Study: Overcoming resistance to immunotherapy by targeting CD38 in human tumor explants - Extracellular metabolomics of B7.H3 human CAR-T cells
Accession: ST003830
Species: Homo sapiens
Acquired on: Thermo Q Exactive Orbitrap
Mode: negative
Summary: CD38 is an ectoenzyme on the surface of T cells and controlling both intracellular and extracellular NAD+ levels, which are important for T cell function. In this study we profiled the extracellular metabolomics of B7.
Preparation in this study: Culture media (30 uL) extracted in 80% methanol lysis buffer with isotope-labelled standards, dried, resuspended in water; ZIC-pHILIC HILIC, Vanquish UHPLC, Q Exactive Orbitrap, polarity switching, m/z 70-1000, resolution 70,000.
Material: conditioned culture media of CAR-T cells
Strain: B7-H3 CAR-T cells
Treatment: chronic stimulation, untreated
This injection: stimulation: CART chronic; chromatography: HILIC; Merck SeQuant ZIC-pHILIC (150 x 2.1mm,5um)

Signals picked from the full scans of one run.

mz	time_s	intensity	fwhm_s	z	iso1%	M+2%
232.924	11	4.1e5	8	-	-	-
132.056	11	2.9e5	5	-	-	-
145.052	11	2.6e5	5	-	-	-
85.999	19	2.5e5	55	-	-	-
132.056	23	2.6e5	5	-	-	-
132.056	32	2.0e5	5	-	-	-
116.928	37	2.2e6	18	-	-	-
95.980	37	9.2e5	19	-	-	-
137.940	37	8.4e5	60	-	-	-
107.036	47	7.0e5	8	-	-	-
232.924	47	5.2e5	8	-	-	-
132.056	47	3.5e5	7	-	-	-
145.052	47	2.8e5	6	-	-	-
131.036	47	2.2e5	16	-	-	-
96.977	50	6.4e5	28	-	-	-
272.883	51	1.3e6	90	-	-	-
195.905	51	8.0e5	97	-	-	-
196.903	51	2.1e5	95	-	-	-
83.025	58	4.1e5	30	-	-	-
166.054	61	1.7e6	69	-	-	-
95.980	61	9.1e5	18	-	-	-
137.940	64	7.3e5	6	-	-	-
135.945	65	2.1e6	116	-	-	-
83.025	65	4.7e5	42	1	5	-
95.980	74	8.2e5	8	-	-	-
137.940	75	7.5e5	10	-	-	-
95.980	79	8.9e5	19	-	-	-
137.940	79	8.0e5	16	-	-	-
273.882	80	2.8e5	90	-	-	-
192.911	93	2.8e5	94	-	-	-
287.142	95	8.6e5	12	2	34	-
915.601	95	3.3e5	9	1	51	21
489.276	95	2.6e5	10	-	-	-
697.293	97	5.4e5	8	1	35	-
894.588	97	2.3e5	14	-	-	-
286.134	97	2.2e5	10	-	-	-
820.572	98	6.2e5	16	1	47	-
655.422	98	5.2e5	9	1	41	-
547.260	98	3.8e5	16	-	-	-
870.589	98	2.8e5	14	1	50	-
499.148	98	2.3e5	19	-	-	-
274.123	99	1.4e6	13	2	27	-
272.118	99	1.3e6	16	2	37	-
421.226	99	1.3e6	13	1	23	-
485.281	99	9.0e5	12	1	39	-
280.134	99	8.8e5	15	-	-	-
465.288	99	6.2e5	15	1	33	-
134.894	99	3.9e5	16	-	-	-
280.116	99	3.2e5	17	-	-	-
868.573	99	2.7e5	13	1	78	-
846.590	99	2.2e5	16	1	75	-
473.282	99	2.0e5	7	-	-	-
266.118	100	9.6e5	14	2	25	-
311.295	100	7.8e5	13	1	20	-
397.226	100	6.0e5	14	1	29	-
357.301	100	3.7e5	12	-	-	-
569.243	100	3.3e5	9	-	-	-
258.103	100	3.0e5	13	-	-	-
239.148	100	3.0e5	9	-	-	-
365.246	100	2.7e5	13	-	-	-
479.284	100	2.7e5	12	-	-	-
113.035	100	2.5e5	42	-	-	-
269.248	101	9.0e5	14	1	18	-
457.225	101	3.5e5	17	-	-	-
441.252	101	3.3e5	15	-	-	-
671.143	101	3.2e5	14	-	-	-
222.092	101	3.1e5	9	-	-	-
337.204	101	2.1e5	13	-	-	-
373.276	101	2.1e5	16	-	-	-
259.111	102	2.2e6	14	2	27	-
309.173	102	1.5e6	13	1	20	28
313.077	102	6.1e5	14	1	19	-
763.563	102	5.1e5	17	1	54	-
329.248	102	4.7e5	13	-	-	-
451.272	102	4.6e5	9	-	-	-
467.304	102	3.6e5	9	-	-	-
347.279	102	3.5e5	15	-	-	-
393.277	102	3.3e5	13	-	-	-
230.090	102	2.3e5	15	-	-	-
848.604	102	2.2e5	14	-	-	-
374.244	104	2.0e6	12	1	21	-
279.163	104	1.1e6	12	-	-	-
353.200	104	9.5e5	15	-	-	-
183.011	104	6.0e5	13	-	-	-
225.133	104	4.7e5	13	2	37	-
323.189	104	4.1e5	8	-	-	-
403.306	104	4.0e5	16	-	-	-
341.195	104	2.9e5	16	-	-	-
437.257	104	2.4e5	12	-	-	-
686.423	104	2.4e5	12	-	-	-
351.160	104	2.2e5	13	-	-	-
431.337	104	2.1e5	12	-	-	-
296.140	104	2.1e5	10	-	-	-
116.928	105	2.0e6	21	-	-	-
327.232	105	1.7e6	14	1	25	-
76.970	105	1.6e6	109	-	-	-
283.137	105	1.4e6	10	1	16	-
283.110	105	9.1e5	8	1	17	-
343.227	105	8.8e5	12	1	25	-
281.124	105	8.6e5	15	2	31	-
435.957	105	8.4e5	10	-	-	-
327.163	105	7.4e5	13	-	-	-
275.168	105	6.0e5	10	-	-	-
388.155	105	5.1e5	12	1	23	-
293.142	105	3.8e5	9	-	-	-
305.248	105	3.7e5	14	-	-	-
339.163	105	3.7e5	12	-	-	-
395.150	105	2.7e5	15	-	-	-
267.232	105	2.7e5	12	-	-	-
381.135	105	2.4e5	15	-	-	-
301.216	105	2.4e5	14	-	-	-
672.405	105	2.2e5	7	-	-	-
253.217	106	1.7e6	13	1	20	74
309.152	106	1.4e6	12	1	24	46
279.232	106	7.7e5	13	-	-	-
251.201	106	6.7e5	13	-	-	-
279.123	106	6.0e5	16	-	-	-
325.147	106	5.7e5	12	-	-	-
485.133	106	5.6e5	17	1	23	-
303.233	106	5.3e5	14	-	-	-
241.216	106	5.0e5	18	-	-	-
429.194	106	4.5e5	21	-	-	-
329.269	106	4.4e5	13	-	-	-
109.040	106	4.2e5	50	-	-	-
471.117	106	4.1e5	14	1	29	-
283.101	106	3.9e5	9	-	-	-
221.085	106	3.9e5	10	-	-	-
249.185	106	3.9e5	10	-	-	-
205.159	106	3.2e5	15	-	-	-
281.142	106	2.9e5	7	-	-	-
280.951	106	2.9e5	7	-	-	-
134.036	106	2.6e5	12	-	-	-
385.178	106	2.5e5	8	-	-	-
411.093	106	2.5e5	8	-	-	-
255.254	106	2.4e5	14	-	-	-
337.145	106	2.4e5	8	-	-	-
451.253	106	2.2e5	15	-	-	-
367.215	106	2.2e5	16	-	-	-
123.056	106	2.1e5	106	-	-	-
407.164	107	1.6e6	10	1	28	-
223.028	107	1.2e6	14	-	-	-
413.197	107	1.1e6	17	-	-	-
295.137	107	9.9e5	12	-	-	-
337.053	107	8.7e5	9	1	24	-
323.168	107	7.1e5	13	1	25	-
319.227	107	6.5e5	13	1	25	-
341.179	107	6.4e5	14	-	-	-
335.222	107	6.2e5	15	1	30	-
379.215	107	5.9e5	14	-	-	-
299.258	107	5.4e5	17	-	-	-
345.243	107	4.4e5	10	-	-	-
221.154	107	4.2e5	23	-	-	-
297.116	107	4.2e5	8	-	-	-
313.147	107	4.2e5	12	-	-	-
269.085	107	3.9e5	9	-	-	-
232.924	107	3.7e5	5	-	-	-
297.166	107	3.1e5	9	-	-	-
229.082	107	2.4e5	9	-	-	-
343.285	107	2.1e5	9	-	-	-
239.059	108	2.2e6	12	-	-	-
277.144	108	2.0e6	10	1	17	-
225.185	108	1.5e6	13	1	15	-
269.211	108	1.3e6	14	1	20	-
297.243	108	1.1e6	15	1	17	-
293.644	108	8.1e5	15	-	-	-
359.222	108	8.0e5	13	1	25	-
248.079	108	7.5e5	13	2	33	-
361.237	108	6.3e5	10	-	-	-
189.104	108	6.2e5	10	-	-	-
280.621	108	4.1e5	13	-	-	-
333.206	108	3.7e5	9	-	-	-
317.211	108	3.6e5	15	-	-	-
321.243	108	3.2e5	13	-	-	-
269.121	108	3.1e5	7	-	-	-
337.238	108	2.6e5	13	-	-	-
267.196	108	2.5e5	10	-	-	-
132.056	108	2.2e5	16	-	-	-
399.220	108	2.1e5	10	-	-	-
370.128	108	2.0e5	15	-	-	-
257.175	109	5.3e5	12	-	-	-
255.069	109	4.2e5	10	-	-	-
240.058	109	3.5e5	10	-	-	-
482.174	109	3.4e5	10	-	-	-
239.129	109	3.2e5	14	-	-	-
295.227	109	3.1e5	12	-	-	-
377.199	109	3.1e5	9	-	-	-
267.107	109	2.7e5	12	-	-	-
211.170	109	2.1e5	8	-	-	-
216.124	110	1.2e6	12	1	15	-
231.069	110	7.1e5	9	-	-	-
315.253	110	4.5e5	9	-	-	-
213.186	110	4.2e5	13	-	-	-
401.087	110	3.2e5	8	-	-	-
414.201	110	3.0e5	15	-	-	-
216.075	110	2.3e5	8	-	-	-
336.898	110	2.2e5	8	-	-	-
229.053	112	2.4e6	7	1	12	-
271.227	112	1.1e6	13	1	18	-
197.154	112	8.0e5	9	-	-	-
351.127	112	7.4e5	12	-	-	-
